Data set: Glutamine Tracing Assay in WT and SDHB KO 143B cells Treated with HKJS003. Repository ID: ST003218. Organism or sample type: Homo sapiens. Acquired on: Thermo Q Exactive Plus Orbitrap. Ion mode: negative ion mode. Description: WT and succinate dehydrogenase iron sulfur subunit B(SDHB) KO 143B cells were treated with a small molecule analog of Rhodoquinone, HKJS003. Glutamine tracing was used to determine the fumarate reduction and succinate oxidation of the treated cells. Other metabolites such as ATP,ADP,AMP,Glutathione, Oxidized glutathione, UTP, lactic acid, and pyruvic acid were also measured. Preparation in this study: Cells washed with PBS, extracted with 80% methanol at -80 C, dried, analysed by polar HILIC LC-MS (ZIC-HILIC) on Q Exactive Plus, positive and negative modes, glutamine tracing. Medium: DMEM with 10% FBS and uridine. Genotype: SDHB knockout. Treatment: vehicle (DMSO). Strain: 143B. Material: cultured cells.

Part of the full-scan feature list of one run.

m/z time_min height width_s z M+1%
787.118 8.31 3.3e5 11 1 47
228.089 8.31 2.9e5 3 - -
237.089 8.31 2.9e5 4 - -
117.019 8.31 2.6e5 11 - -
243.100 8.31 2.3e5 4 - -
255.100 8.31 1.9e5 4 - -
241.084 8.31 1.7e5 3 - -
361.073 8.31 1.6e5 11 - -
223.074 8.31 1.6e5 4 - -
165.040 8.31 1.5e5 6 - -
215.068 8.31 1.4e5 7 - -
240.089 8.31 1.4e5 4 - -
182.963 8.31 1.4e5 50 - -
266.116 8.31 1.4e5 4 - -
242.105 8.31 1.4e5 4 - -
227.105 8.31 1.3e5 4 - -
240.100 8.31 1.2e5 4 - -
180.066 8.31 1.2e5 8 - -
81.952 8.31 1.2e5 7 - -
253.084 8.31 1.1e5 4 - -
97.110 8.31 1.1e5 10 - -
227.068 8.31 1.1e5 4 - -
124.025 8.31 1.1e5 7 - -
304.150 8.31 1.1e5 3 - -
224.094 8.31 1.1e5 4 - -
282.112 8.31 1.1e5 4 - -
268.096 8.31 1.0e5 4 - -
222.079 8.31 9.9e4 4 - -
273.000 8.31 9.7e4 14 - -
271.096 8.31 8.8e4 4 - -
231.088 8.31 8.7e4 3 - -
227.001 8.31 8.7e4 4 - -
516.147 8.31 8.5e4 10 - -
437.117 8.31 7.9e4 13 - -
298.142 8.31 7.8e4 4 - -
226.110 8.31 7.6e4 4 - -
285.112 8.31 7.5e4 4 - -
242.068 8.31 7.3e4 4 - -
257.116 8.31 7.2e4 4 - -
278.116 8.31 7.2e4 4 - -
363.062 8.31 7.1e4 14 - -
270.111 8.31 6.7e4 4 - -
273.111 8.31 6.3e4 3 - -
240.120 8.31 6.0e4 4 - -
310.107 8.31 5.9e4 14 - -
507.151 8.32 1.2e5 14 1 21
665.096 8.32 8.1e4 14 1 45
515.151 8.32 7.6e4 16 - -
327.123 8.32 5.3e4 11 - -
103.034 8.34 4.0e5 17 - -
117.068 8.34 1.5e5 64 - -
100.003 8.34 1.3e5 18 - -
362.071 8.34 6.9e4 10 - -
341.206 8.34 5.8e4 4 - -
236.078 8.34 5.6e4 11 - -
300.040 8.34 5.4e4 4 - -
543.045 8.34 8.6e4 14 1 38
452.137 8.34 5.5e4 17 1 15
152.053 8.36 3.9e5 10 - -
466.124 8.36 2.4e5 8 - -
113.034 8.36 2.2e5 21 - -
190.028 8.36 1.1e5 17 - -
315.044 8.36 9.5e4 16 - -
142.050 8.36 9.2e4 17 - -
187.097 8.36 9.0e4 10 - -
117.074 8.36 8.6e4 24 - -
234.072 8.36 7.5e4 9 - -
297.973 8.36 7.4e4 16 - -
275.089 8.37 8.2e4 13 - -
195.078 8.39 3.8e5 7 - -
196.076 8.39 3.1e5 10 - -
152.046 8.39 2.8e5 21 - -
164.071 8.39 2.7e5 129 - -
164.046 8.39 2.0e5 6 - -
123.019 8.39 1.8e5 7 - -
166.061 8.39 1.7e5 6 - -
139.050 8.39 1.7e5 7 - -
110.024 8.39 1.5e5 18 - -
309.110 8.39 1.3e5 11 - -
98.035 8.39 1.3e5 8 - -
76.003 8.39 1.1e5 6 - -
186.051 8.39 1.1e5 6 - -
335.096 8.39 1.1e5 15 1 13
187.072 8.39 1.0e5 11 - -
246.100 8.39 1.0e5 4 - -
232.084 8.39 9.6e4 4 - -
269.116 8.39 8.9e4 4 - -
267.100 8.39 8.5e4 4 - -
118.045 8.39 8.1e4 6 - -
222.078 8.39 7.8e4 4 - -
155.107 8.39 7.6e4 11 - -
239.068 8.39 7.5e4 3 - -
127.075 8.39 7.3e4 17 - -
228.052 8.39 7.0e4 6 - -
266.089 8.39 7.0e4 6 - -
258.100 8.39 6.8e4 4 - -
264.100 8.39 6.1e4 7 - -
256.085 8.39 5.7e4 4 - -
307.105 8.39 5.4e4 7 - -
446.067 8.39 5.4e4 16 - -
238.085 8.39 5.3e4 4 - -
280.095 8.39 5.3e4 4 - -
235.075 8.39 2.8e5 10 - -
474.132 8.39 1.1e5 15 - -
74.023 8.41 3.1e5 8 - -
232.059 8.41 2.8e5 11 - -
171.042 8.41 2.6e5 11 - -
236.073 8.41 1.9e5 11 - -
173.055 8.41 1.6e5 10 - -
318.088 8.41 1.3e5 5 - -
480.203 8.41 1.2e5 17 1 27
326.131 8.41 1.1e5 20 - -
326.038 8.41 9.4e4 21 - -
319.085 8.41 9.3e4 7 - -
91.039 8.41 8.5e4 17 - -
145.086 8.41 8.1e4 13 - -
313.072 8.41 6.8e4 7 - -
502.198 8.41 1.4e5 10 - -
494.190 8.41 7.0e4 10 1 18
137.053 8.43 3.1e5 14 - -
114.055 8.43 2.7e5 111 - -
96.976 8.43 1.5e5 68 - -
100.984 8.43 1.1e5 21 - -
147.069 8.43 9.3e4 11 - -
369.132 8.43 9.1e4 6 - -
164.082 8.43 9.0e4 6 - -
363.119 8.43 8.6e4 6 - -
340.070 8.43 7.4e4 6 - -
234.066 8.43 7.1e4 13 - -
165.019 8.43 7.0e4 11 - -
434.102 8.43 6.3e4 10 - -
235.069 8.43 5.2e4 7 - -
152.079 8.46 3.0e5 7 - -
126.055 8.46 1.2e5 16 - -
154.086 8.46 1.1e5 20 - -
173.118 8.46 9.1e4 17 - -
368.135 8.46 9.3e4 7 - -
437.105 8.48 1.6e5 10 1 29
341.109 8.48 7.4e4 14 - -
151.039 8.48 7.2e4 6 - -
431.091 8.48 3.3e5 10 1 23
321.131 8.48 5.8e4 14 - -
107.065 8.50 2.9e5 13 - -
296.942 8.50 1.1e5 13 - -
101.018 8.50 7.9e4 17 - -
164.115 8.50 7.6e4 10 - -
119.034 8.50 7.2e4 9 - -
120.069 8.50 6.0e4 9 - -
331.069 8.51 7.0e4 17 - -
136.050 8.53 2.9e5 7 - -
262.070 8.53 2.4e5 11 - -
266.083 8.53 2.4e5 10 - -
264.077 8.53 1.0e5 9 - -
175.024 8.53 9.7e4 11 - -
140.071 8.53 6.4e4 10 - -
80.010 8.53 6.2e4 9 - -
94.992 8.53 5.6e4 10 - -
328.059 8.53 3.7e5 17 - -
265.086 8.55 2.6e5 13 - -
195.032 8.55 8.8e4 7 - -
359.169 8.55 6.4e4 11 - -
108.044 8.55 6.1e4 7 - -
344.033 8.55 5.0e4 14 - -
663.139 8.56 6.1e4 14 1 57
644.167 8.56 6.0e4 13 - -
148.045 8.58 3.5e5 6 - -
640.161 8.58 2.3e5 11 - -
200.057 8.58 9.3e4 7 - -
74.992 8.58 8.5e4 14 - -
127.014 8.58 7.5e4 7 - -
113.060 8.58 7.0e4 13 - -
304.061 8.58 6.5e4 10 - -
169.086 8.58 6.2e4 10 - -
156.056 8.58 5.9e4 6 - -
638.152 8.58 5.8e4 10 - -
332.065 8.58 5.2e4 11 - -
112.998 8.58 5.1e4 9 - -
286.060 8.58 2.6e5 11 - -
641.158 8.58 2.6e5 11 1 48
646.175 8.58 1.5e5 13 - -
635.143 8.58 1.4e5 14 1 64
243.062 8.58 1.2e5 10 - -
305.045 8.58 7.8e4 13 - -
625.268 8.58 6.3e4 13 - -
639.152 8.58 6.2e4 10 - -
344.080 8.58 5.6e4 4 - -
618.178 8.60 3.5e5 10 - -
278.103 8.60 3.4e5 11 - -
620.175 8.60 1.5e5 11 - -
623.194 8.60 1.3e5 10 - -
225.099 8.60 9.2e4 13 - -
622.186 8.60 7.1e4 10 - -
276.096 8.60 6.8e4 11 - -
333.076 8.60 3.2e5 17 - -
613.161 8.60 1.9e5 10 - -
646.284 8.60 1.2e5 12 1 36
294.080 8.60 1.1e5 12 - -
645.176 8.60 9.5e4 12 - -
624.192 8.62 2.0e5 10 1 52
288.066 8.62 1.7e5 10 - -
